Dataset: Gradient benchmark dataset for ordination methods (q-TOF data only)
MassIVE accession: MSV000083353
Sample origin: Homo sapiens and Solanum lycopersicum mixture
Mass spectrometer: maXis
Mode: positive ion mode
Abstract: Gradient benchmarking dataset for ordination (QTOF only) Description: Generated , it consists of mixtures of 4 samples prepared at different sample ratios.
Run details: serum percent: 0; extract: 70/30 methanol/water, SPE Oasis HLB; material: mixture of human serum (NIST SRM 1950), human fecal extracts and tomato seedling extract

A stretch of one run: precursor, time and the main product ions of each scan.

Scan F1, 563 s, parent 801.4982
(307.2351,29%)
(333.1722,25%)
(333.2010,91%)
(334.2108,34%)
(491.2610,100%)
(492.2582,44%)
(551.2775,36%)
(798.4596,34%)
(799.4553,33%)
(799.5261,28%)

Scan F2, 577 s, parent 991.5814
(316.1030,44%)
(336.2561,49%)
(455.2215,48%)
(622.0300,51%)
(681.3467,100%)
(682.3623,60%)
(713.3273,57%)
(965.3667,40%)

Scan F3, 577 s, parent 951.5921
(173.0483,15%)
(229.1482,15%)
(261.2219,11%)
(269.1775,12%)
(335.2570,100%)
(336.2621,27%)
(529.3867,55%)
(530.3907,14%)
(569.4161,22%)
(570.4232,13%)

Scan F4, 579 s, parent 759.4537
(159.1205,30%)
(184.0744,100%)
(185.0782,27%)
(275.2020,21%)
(307.2248,36%)
(335.2625,18%)
(349.2380,19%)
(481.1951,28%)
(519.2987,34%)
(581.4214,25%)

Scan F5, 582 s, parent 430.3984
(137.0976,5%)
(237.0837,5%)
(311.2159,5%)
(311.2946,100%)
(312.2971,16%)
(319.1985,11%)
(320.1968,5%)
(337.2063,32%)
(338.2082,7%)
(341.1970,5%)

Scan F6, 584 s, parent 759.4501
(95.0889,19%)
(121.1034,22%)
(184.0749,100%)
(275.1998,42%)
(307.2256,91%)
(308.2267,21%)
(349.2247,26%)
(481.2042,44%)
(482.2168,21%)
(519.2951,23%)

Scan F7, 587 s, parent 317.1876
(109.1010,50%)
(165.0084,100%)
(245.1065,65%)
(257.1112,92%)
(261.1115,62%)
(279.1274,59%)
(297.1373,67%)

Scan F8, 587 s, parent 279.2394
(81.0706,31%)
(91.0551,14%)
(93.0710,29%)
(95.0866,100%)
(107.0870,36%)
(109.1017,73%)
(121.1031,21%)
(123.1179,40%)
(131.0885,22%)
(135.1187,16%)

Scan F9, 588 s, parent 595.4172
(317.1790,100%)
(318.1825,21%)
(319.1845,4%)
(335.1898,92%)
(336.1920,17%)
(358.2082,4%)

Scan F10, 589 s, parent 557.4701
(95.0853,58%)
(109.1013,100%)
(123.1199,55%)
(133.1035,26%)
(137.1337,43%)
(173.1317,25%)
(179.1450,21%)
(209.1574,23%)
(223.1720,24%)
(279.2310,92%)

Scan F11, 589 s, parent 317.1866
(95.0874,77%)
(110.9771,81%)
(146.9940,52%)
(165.0067,96%)
(203.0567,51%)
(227.0963,46%)
(231.0980,48%)
(245.1031,100%)
(271.1025,62%)
(297.1373,62%)

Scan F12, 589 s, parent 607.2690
(332.1463,25%)
(473.1975,16%)
(474.2021,17%)
(475.2133,17%)
(519.2381,49%)
(520.2384,16%)
(547.2327,100%)
(548.2379,34%)
(579.2579,74%)
(580.2603,26%)

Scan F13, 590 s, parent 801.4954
(283.0244,21%)
(333.2050,21%)
(491.2612,100%)
(492.2624,30%)
(519.2598,14%)
(520.2681,16%)
(523.2574,11%)
(541.3946,13%)
(551.2841,30%)
(799.4569,16%)

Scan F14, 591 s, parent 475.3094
(147.1165,7%)
(251.0105,4%)
(251.0482,100%)
(252.0532,10%)
(269.0607,4%)
(307.1098,87%)
(308.1101,10%)
(363.1718,80%)
(364.1776,10%)
(419.2331,6%)

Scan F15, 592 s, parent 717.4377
(173.1317,17%)
(221.1164,19%)
(335.2564,15%)
(343.2201,17%)
(439.1981,56%)
(519.2903,100%)
(520.2917,30%)
(580.2702,20%)
(581.2629,16%)
(715.4510,16%)

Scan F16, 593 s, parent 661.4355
(109.1030,27%)
(183.1271,27%)
(263.1397,36%)
(277.1505,28%)
(343.2320,40%)
(462.2579,32%)
(476.2760,93%)
(548.3286,58%)
(589.3522,100%)
(605.3487,27%)

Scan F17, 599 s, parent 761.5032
(159.1169,19%)
(184.0745,46%)
(195.1385,15%)
(269.1783,20%)
(275.1992,12%)
(307.2283,100%)
(308.2336,28%)
(413.2152,12%)
(501.3552,40%)
(581.4240,14%)

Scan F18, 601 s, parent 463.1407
(223.0662,42%)
(224.0685,10%)
(225.0444,100%)
(226.0444,17%)
(227.0381,12%)
(281.0520,12%)
(285.0094,10%)
(299.0626,93%)
(300.0627,21%)
(301.0601,11%)

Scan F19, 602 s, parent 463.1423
(223.0645,35%)
(225.0443,100%)
(226.0452,19%)
(227.0351,12%)
(281.0523,13%)
(283.0309,9%)
(285.0122,11%)
(299.0623,79%)
(300.0642,25%)
(301.0613,11%)

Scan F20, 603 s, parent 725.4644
(121.1046,30%)
(137.0620,23%)
(184.0810,28%)
(194.1412,27%)
(265.0674,23%)
(267.1714,29%)
(469.2012,100%)
(470.2089,32%)
(497.2946,54%)
(499.3035,23%)

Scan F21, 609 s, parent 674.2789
(184.0765,10%)
(513.1888,10%)
(557.2408,38%)
(558.2416,13%)
(588.2596,19%)
(600.2338,11%)
(615.2460,100%)
(616.2496,38%)
(617.2491,26%)
(618.2531,8%)

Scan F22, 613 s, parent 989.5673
(416.3558,53%)
(681.3534,100%)
(682.3390,62%)
(711.3215,55%)
(861.5562,72%)

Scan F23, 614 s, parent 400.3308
(115.9649,52%)
(116.9736,18%)
(117.9612,20%)
(118.9670,19%)
(121.0658,100%)
(122.0697,16%)
(133.9737,17%)
(148.9645,22%)
(149.9882,18%)
(247.9316,15%)

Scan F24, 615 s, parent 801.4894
(184.0750,21%)
(275.1944,15%)
(305.1734,16%)
(335.2578,27%)
(491.2595,18%)
(519.2895,47%)
(520.2900,21%)
(523.2577,100%)
(524.2581,15%)
(799.4623,30%)

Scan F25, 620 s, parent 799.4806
(184.0741,22%)
(305.1822,17%)
(307.2317,20%)
(491.2728,100%)
(492.2632,17%)
(519.2977,34%)
(523.2513,82%)
(524.2599,19%)
(549.2772,19%)
(797.4470,29%)

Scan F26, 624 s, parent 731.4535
(123.0839,15%)
(149.1323,19%)
(184.0690,39%)
(235.1326,23%)
(335.2602,27%)
(453.2054,48%)
(454.2079,14%)
(519.2958,100%)
(520.2968,42%)
(521.2847,21%)

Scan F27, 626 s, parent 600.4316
(145.1014,38%)
(157.1028,43%)
(159.1175,36%)
(165.0924,57%)
(185.1329,35%)
(203.1440,48%)
(221.1541,100%)
(233.1539,38%)
(303.1968,42%)
(352.2401,57%)

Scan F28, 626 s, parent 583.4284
(119.0872,63%)
(145.1025,87%)
(157.1032,100%)
(165.0940,75%)
(173.1317,56%)
(183.1191,71%)
(185.1329,57%)
(197.1328,66%)
(209.1327,69%)
(221.1547,82%)

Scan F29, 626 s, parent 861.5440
(147.1223,8%)
(171.1177,9%)
(207.1357,19%)
(281.1752,100%)
(282.1771,21%)
(313.2749,81%)
(314.2771,15%)
(519.4040,89%)
(520.4071,18%)
(521.4153,8%)

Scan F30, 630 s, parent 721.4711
(147.1177,26%)
(171.1179,36%)
(189.1260,26%)
(207.1374,43%)
(261.2184,24%)
(281.1741,100%)
(282.1760,44%)
(335.2604,73%)
(541.3861,89%)
(542.3890,25%)

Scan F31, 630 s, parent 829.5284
(101.0242,13%)
(184.0721,14%)
(333.2263,25%)
(353.1668,15%)
(507.4058,13%)
(519.2859,54%)
(549.2593,18%)
(551.2803,32%)
(827.4921,100%)
(827.5367,49%)

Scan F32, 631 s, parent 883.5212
(111.0554,17%)
(281.1762,19%)
(283.1841,18%)
(322.1169,18%)
(347.0930,18%)
(450.2385,20%)
(627.2596,100%)
(628.2682,52%)
(659.3545,60%)
(660.3723,21%)

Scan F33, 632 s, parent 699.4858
(147.1190,17%)
(171.1177,18%)
(189.1318,18%)
(207.1416,39%)
(239.2385,12%)
(281.1752,59%)
(313.2752,100%)
(519.4059,53%)
(520.4116,26%)
(580.2722,15%)

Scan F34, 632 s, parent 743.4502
(121.0994,9%)
(184.0749,10%)
(247.1381,15%)
(247.1690,8%)
(335.2597,15%)
(465.2087,74%)
(466.2119,23%)
(519.2941,100%)
(520.2938,39%)
(521.2989,9%)

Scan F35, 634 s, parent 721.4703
(147.1183,17%)
(161.1320,10%)
(171.1177,21%)
(207.1398,28%)
(261.2228,12%)
(281.1752,50%)
(335.2592,100%)
(336.2619,19%)
(541.3876,61%)
(542.3929,21%)

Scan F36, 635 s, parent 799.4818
(291.2044,6%)
(307.2263,7%)
(313.1585,6%)
(331.1929,11%)
(491.2603,100%)
(492.2617,12%)
(549.2692,27%)
(550.2757,6%)
(637.4025,8%)
(743.4278,10%)

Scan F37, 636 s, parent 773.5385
(147.1188,25%)
(161.1357,21%)
(259.2063,75%)
(260.2066,20%)
(261.2196,26%)
(333.2450,35%)
(335.2602,100%)
(336.2639,28%)
(611.4672,63%)
(612.4739,35%)

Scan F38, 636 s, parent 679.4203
(121.0999,14%)
(193.1245,65%)
(194.1261,15%)
(211.1335,100%)
(215.1811,22%)
(233.1911,13%)
(285.1729,20%)
(307.2269,80%)
(308.2308,22%)
(517.3544,33%)

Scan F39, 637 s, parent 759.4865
(125.0964,12%)
(184.0733,100%)
(273.1787,13%)
(291.1964,18%)
(293.0534,13%)
(299.1234,13%)
(307.2281,40%)
(347.2227,26%)
(511.2945,19%)
(757.3981,45%)

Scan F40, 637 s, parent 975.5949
(223.0547,37%)
(235.1414,32%)
(271.1866,34%)
(681.3442,100%)
(682.3511,44%)
(697.3387,32%)

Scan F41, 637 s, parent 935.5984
(147.1189,18%)
(161.1341,21%)
(241.2001,18%)
(257.1909,13%)
(259.2070,34%)
(333.2450,51%)
(335.2578,100%)
(336.2618,28%)
(611.4647,59%)
(612.4827,29%)

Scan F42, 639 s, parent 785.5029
(124.9990,4%)
(145.1018,2%)
(184.0744,100%)
(185.0819,3%)
(275.1866,3%)
(491.2527,5%)
(492.2690,7%)
(535.2884,2%)
(783.4785,2%)

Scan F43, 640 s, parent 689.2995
(184.0732,52%)
(513.1769,14%)
(515.1805,9%)
(571.2547,30%)
(572.2598,15%)
(575.4972,13%)
(629.2616,100%)
(630.2629,44%)
(631.2534,31%)
(658.2626,13%)

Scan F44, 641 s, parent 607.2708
(475.1511,6%)
(475.2120,21%)
(476.2262,9%)
(501.2268,5%)
(502.2351,11%)
(534.2260,7%)
(547.2347,100%)
(548.1877,11%)
(548.2376,89%)
(549.2445,26%)

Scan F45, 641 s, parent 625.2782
(331.9542,3%)
(393.9717,4%)
(415.9742,2%)
(475.9928,4%)
(477.9881,6%)
(540.0068,16%)
(541.0111,4%)
(558.0193,4%)
(622.0291,100%)
(623.0319,32%)

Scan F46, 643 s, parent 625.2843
(393.9704,3%)
(415.9736,3%)
(455.9872,4%)
(475.9935,4%)
(477.9896,6%)
(540.0057,16%)
(541.0109,4%)
(558.0159,5%)
(622.0297,100%)
(623.0324,30%)

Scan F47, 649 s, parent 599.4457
(145.1027,20%)
(157.1021,22%)
(165.0915,20%)
(171.1172,19%)
(203.1431,20%)
(221.1539,32%)
(319.1957,33%)
(337.2061,100%)
(338.2097,24%)
(352.2407,22%)

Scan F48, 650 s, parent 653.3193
(452.7469,7%)
(454.1738,9%)
(502.1968,7%)
(561.2509,100%)
(562.2520,28%)
(563.2487,7%)
(589.2412,13%)
(593.2762,9%)
(621.2700,50%)
(622.2762,16%)

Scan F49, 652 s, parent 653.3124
(454.1737,7%)
(533.2532,6%)
(561.2491,100%)
(562.2522,28%)
(563.2552,9%)
(589.2360,11%)
(590.2414,6%)
(621.2697,31%)
(622.2693,16%)
(623.2733,6%)

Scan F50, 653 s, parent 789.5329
(184.0736,100%)
(185.0761,6%)
(219.1721,3%)
(229.1403,3%)
(261.2242,4%)
(275.1996,13%)
(335.2579,18%)
(336.2631,7%)
(349.2400,6%)
(609.4464,4%)

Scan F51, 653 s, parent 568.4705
(119.0890,8%)
(123.1126,11%)
(134.1061,8%)
(143.0867,8%)
(159.1203,8%)
(185.1362,10%)
(311.2983,42%)
(368.3501,100%)
(369.3543,28%)
(395.3707,7%)

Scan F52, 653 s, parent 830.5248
(185.0710,24%)
(237.0400,19%)
(333.2088,19%)
(413.2156,22%)
(519.2927,100%)
(520.3009,66%)
(551.2855,48%)
(567.5363,20%)
(827.5524,22%)
(828.5654,25%)

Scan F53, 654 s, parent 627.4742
(109.0995,7%)
(119.0839,7%)
(125.0965,9%)
(249.2299,7%)
(275.2042,10%)
(335.2549,19%)
(479.9819,10%)
(517.3886,9%)
(624.0303,100%)
(625.0333,16%)

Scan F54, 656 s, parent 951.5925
(219.1747,72%)
(220.1783,9%)
(275.2010,32%)
(276.2048,8%)
(335.2581,100%)
(336.2611,21%)
(349.2382,24%)
(609.4515,57%)
(610.4537,19%)
(611.4680,8%)

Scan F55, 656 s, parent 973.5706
(681.3404,81%)
(682.3668,25%)
(683.3519,23%)
(695.3154,39%)
(811.4941,22%)
(829.4986,25%)
(969.5725,61%)
(970.5762,100%)
(970.6915,20%)
(971.5710,49%)

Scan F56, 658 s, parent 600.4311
(133.1018,47%)
(157.1017,50%)
(159.1180,44%)
(165.0923,100%)
(169.1039,40%)
(171.1177,65%)
(185.1336,47%)
(203.1436,53%)
(221.1536,91%)
(352.2394,66%)

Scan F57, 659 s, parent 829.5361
(140.0599,20%)
(184.0729,40%)
(515.5203,23%)
(519.2944,100%)
(520.2803,27%)
(551.2748,82%)
(566.5588,30%)
(567.5513,43%)
(667.4525,28%)
(827.5009,23%)

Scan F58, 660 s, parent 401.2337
(115.9651,31%)
(116.9724,18%)
(117.9597,20%)
(119.9551,15%)
(133.9734,18%)
(171.1392,100%)
(307.1524,11%)
(309.9555,11%)
(317.1768,11%)
(373.9621,12%)

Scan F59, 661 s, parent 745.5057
(121.1018,20%)
(145.1037,22%)
(147.1177,26%)
(161.1322,24%)
(241.1968,19%)
(259.2060,75%)
(307.2275,100%)
(333.2415,66%)
(583.4352,89%)
(584.4419,39%)

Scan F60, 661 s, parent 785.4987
(184.0732,100%)
(275.2008,5%)
(307.2286,6%)
(317.2090,6%)
(335.2640,9%)
(491.2610,53%)
(492.2659,15%)
(507.2613,7%)
(535.2864,23%)
(536.2949,7%)
